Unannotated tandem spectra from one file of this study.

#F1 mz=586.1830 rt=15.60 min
- 586.1815 / 1.000
- 570.1694 / 0.022
- 568.1727 / 0.028
- 562.1819 / 0.028
- 561.1903 / 0.045
- 560.1870 / 0.155
- 559.1981 / 0.066
- 558.1867 / 0.233
- 505.1251 / 0.028
- 504.1329 / 0.033
- 503.1283 / 0.141
- 503.1068 / 0.144
- 502.1340 / 0.054
- 501.1312 / 0.205
- 485.1153 / 0.062
- 484.1200 / 0.030
- 483.1200 / 0.083
- 459.1178 / 0.026
- 457.1116 / 0.018
- 371.0861 / 0.021
- 355.0739 / 0.030
- 354.0657 / 0.044
- 353.0770 / 0.031
- 338.0506 / 0.083
- 335.0689 / 0.040
- 320.1522 / 0.022
- 310.0428 / 0.029
- 291.0407 / 0.018
- 269.0295 / 0.034
- 267.0323 / 0.054
- 252.1280 / 0.020
- 241.0349 / 0.032
- 239.0367 / 0.051
- 235.1084 / 0.041
- 216.1012 / 0.024
- 106.0639 / 0.072
